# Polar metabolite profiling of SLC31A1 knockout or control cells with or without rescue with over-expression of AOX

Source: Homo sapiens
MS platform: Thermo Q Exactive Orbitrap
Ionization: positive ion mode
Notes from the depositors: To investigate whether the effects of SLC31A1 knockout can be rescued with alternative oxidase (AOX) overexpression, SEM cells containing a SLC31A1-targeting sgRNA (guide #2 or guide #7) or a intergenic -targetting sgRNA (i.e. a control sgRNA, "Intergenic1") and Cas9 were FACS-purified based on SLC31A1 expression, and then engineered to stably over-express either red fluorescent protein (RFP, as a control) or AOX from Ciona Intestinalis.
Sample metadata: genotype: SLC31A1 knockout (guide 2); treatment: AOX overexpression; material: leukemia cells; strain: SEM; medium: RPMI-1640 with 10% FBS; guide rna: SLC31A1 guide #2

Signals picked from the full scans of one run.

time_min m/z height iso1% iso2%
4.38 413.781 6.7e4 - -
4.38 160.097 3.5e4 - -
4.38 785.581 3.3e4 - -
4.38 277.200 2.6e4 - -
4.41 149.060 2.0e5 - -
4.41 149.064 1.3e5 - -
4.41 174.057 3.5e4 - -
4.41 834.596 3.1e4 - -
4.41 90.547 2.6e4 - -
4.43 158.117 1.2e5 - -
4.43 212.103 8.8e4 - -
4.43 302.051 3.1e4 - -
4.43 181.122 3.0e4 - -
4.43 797.618 2.7e4 - -
4.46 442.036 1.0e5 - -
4.46 332.148 8.2e4 - -
4.46 256.081 3.6e4 - -
4.46 794.599 3.2e4 - -
4.46 772.577 3.1e4 - -
4.46 809.582 3.1e4 - -
4.46 311.185 2.9e4 - -
4.46 203.062 2.7e4 - -
4.46 72.044 2.5e4 - -
4.48 187.180 1.5e5 - -
4.48 301.102 5.4e4 - -
4.48 813.613 4.0e4 - -
4.48 229.154 3.2e4 - -
4.48 457.144 2.5e4 - -
4.51 414.221 4.2e4 - -
4.53 326.253 2.7e4 - -
4.56 262.092 9.9e4 - -
4.58 94.065 2.4e4 - -
4.61 187.108 7.1e4 - -
4.61 482.404 2.8e4 - -
4.61 763.593 2.7e4 - -
4.61 85.028 2.7e4 - -
4.63 380.963 7.0e4 - -
4.63 135.102 2.5e4 - -
4.66 118.065 7.5e4 - -
4.66 205.071 4.0e4 - -
4.66 245.194 2.9e4 - -
4.66 388.253 2.8e4 - -
4.66 187.079 2.5e4 - -
4.68 111.081 1.0e5 - -
4.68 217.140 9.5e4 - -
4.68 192.138 3.6e4 - -
4.68 129.110 3.2e4 - -
4.68 193.134 3.1e4 - -
4.68 166.094 2.7e4 - -
4.68 198.055 2.7e4 - -
4.71 128.101 3.3e5 - -
4.71 544.033 3.0e5 - -
4.71 396.978 7.5e4 - -
4.71 413.959 6.6e4 - -
4.71 414.233 6.4e4 - -
4.71 176.105 5.2e4 - -
4.71 169.085 3.7e4 - -
4.71 157.170 3.1e4 - -
4.71 91.054 3.0e4 - -
4.71 216.123 3.0e4 - -
4.73 413.967 1.2e5 - -
4.73 418.008 8.7e4 - -
4.73 207.113 4.9e4 - -
4.73 178.118 3.5e4 - -
4.73 103.054 3.4e4 - -
4.73 131.049 3.3e4 - -
4.73 344.226 3.2e4 - -
4.73 174.107 3.0e4 - -
4.73 140.071 2.9e4 - -
4.73 154.097 2.7e4 - -
4.76 140.079 6.0e4 - -
4.76 152.107 5.4e4 - -
4.76 175.116 4.2e4 - -
4.76 135.055 3.4e4 - -
4.76 237.196 3.1e4 - -
4.76 139.075 2.8e4 - -
4.76 185.056 2.6e4 - -
4.76 144.175 2.5e4 - -
4.78 158.090 6.6e4 - -
4.78 199.116 4.7e4 - -
4.78 311.179 3.1e4 - -
4.80 176.121 4.7e4 - -
4.80 546.030 3.5e4 - -
4.83 184.097 5.0e4 - -
4.85 142.050 1.4e5 - -
4.85 350.985 3.8e4 - -
4.85 164.067 2.5e4 - -
4.88 112.022 4.2e4 - -
4.88 214.032 3.4e4 - -
4.88 156.102 2.4e4 - -
4.90 319.019 6.7e4 - -
4.90 179.081 3.1e4 - -
4.93 414.050 5.2e4 - -
4.93 413.951 4.1e4 - -
4.93 339.026 3.3e4 - -
4.93 196.080 2.5e4 - -
4.93 335.015 2.4e4 - -
4.93 198.055 2.4e4 - -
4.95 132.102 1.5e5 - -
4.95 414.227 8.9e4 - -
4.95 413.773 5.8e4 - -
4.95 240.086 5.0e4 - -
4.98 337.030 3.1e5 - -
4.98 90.108 2.3e5 - -
4.98 90.218 7.6e4 - -
4.98 103.500 7.5e4 - -
4.98 90.217 3.9e4 - -
4.98 90.219 3.7e4 - -
4.98 167.154 2.9e4 - -
5.00 417.996 7.9e4 - -
5.00 413.785 6.5e4 - -
5.03 501.002 3.1e4 - -
5.03 288.071 3.0e4 - -
5.05 286.055 5.9e4 - -
5.05 245.095 4.9e4 - -
5.08 403.004 9.0e4 - -
5.08 198.087 8.9e4 - -
5.08 398.975 6.3e4 - -
5.08 209.059 4.5e4 - -
5.08 355.064 4.0e4 - -
5.10 275.076 3.0e5 15 -
5.10 215.066 2.8e5 11 -
5.10 438.059 2.4e5 23 -
5.10 454.054 1.3e5 - -
5.10 157.061 1.1e5 - -
5.10 304.065 9.5e4 - -
5.10 124.022 6.1e4 - -
5.10 309.126 6.1e4 - -
5.10 127.050 4.1e4 - -
5.10 367.019 3.2e4 - -
5.10 269.077 3.0e4 - -
5.10 256.081 2.5e4 - -
5.13 247.092 2.6e5 - -
5.13 287.087 1.1e5 - -
5.13 271.038 1.0e5 - -
5.13 140.107 7.1e4 - -
5.13 329.060 5.2e4 - -
5.13 345.086 4.9e4 - -
5.13 166.050 4.8e4 - -
5.13 259.045 4.3e4 - -
5.13 134.081 3.9e4 - -
5.13 226.132 3.6e4 - -
5.13 482.404 3.1e4 - -
5.15 940.001 4.4e4 - -
5.15 169.973 4.1e4 - -
5.15 526.022 3.6e4 - -
5.15 259.092 3.3e4 - -
5.15 140.016 2.8e4 - -
5.15 135.055 2.5e4 - -
5.17 136.076 3.2e4 - -
5.17 178.050 3.1e4 - -
5.17 286.103 2.6e4 - -
5.17 87.055 2.4e4 - -
5.20 285.071 1.3e5 - -
5.20 242.066 8.9e4 - -
5.20 338.034 4.8e4 - -
5.20 294.116 2.7e4 - -
5.22 148.097 1.2e5 - -
5.22 697.015 1.0e5 30 -
5.22 545.037 7.8e4 - -
5.22 139.112 4.8e4 - -
5.22 89.071 3.1e4 - -
5.22 229.043 2.8e4 - -
5.25 129.066 8.5e4 - -
5.25 175.090 4.2e4 - -
5.25 241.082 3.5e4 - -
5.25 94.065 3.3e4 - -
5.27 144.102 7.8e4 - -
5.27 227.139 3.9e4 - -
5.27 392.118 3.7e4 - -
5.27 871.935 3.3e4 - -
5.27 403.304 2.7e4 - -
5.27 178.035 2.7e4 - -
5.30 146.980 2.2e5 - -
5.30 188.055 9.4e4 - -
5.30 180.146 8.1e4 - -
5.30 174.057 8.0e4 - -
5.30 358.123 8.0e4 - -
5.30 164.055 7.0e4 - -
5.30 216.098 6.5e4 - -
5.30 132.097 6.2e4 - -
5.30 340.113 5.1e4 - -
5.30 403.097 3.8e4 - -
5.30 136.112 3.8e4 - -
5.30 156.029 3.6e4 - -
5.30 215.074 3.2e4 - -
5.30 431.035 3.0e4 - -
5.30 219.057 2.8e4 - -
5.32 86.060 3.0e5 - -
5.32 206.102 2.8e5 - -
5.32 163.071 1.6e5 - -
5.32 491.982 1.2e5 26 -
5.32 209.092 9.8e4 - -
5.32 528.074 7.4e4 - -
5.32 274.092 5.1e4 - -
5.32 261.060 4.3e4 - -
5.32 375.091 4.2e4 - -
5.32 413.081 4.0e4 - -
5.32 145.061 3.7e4 - -
5.32 546.029 3.6e4 - -
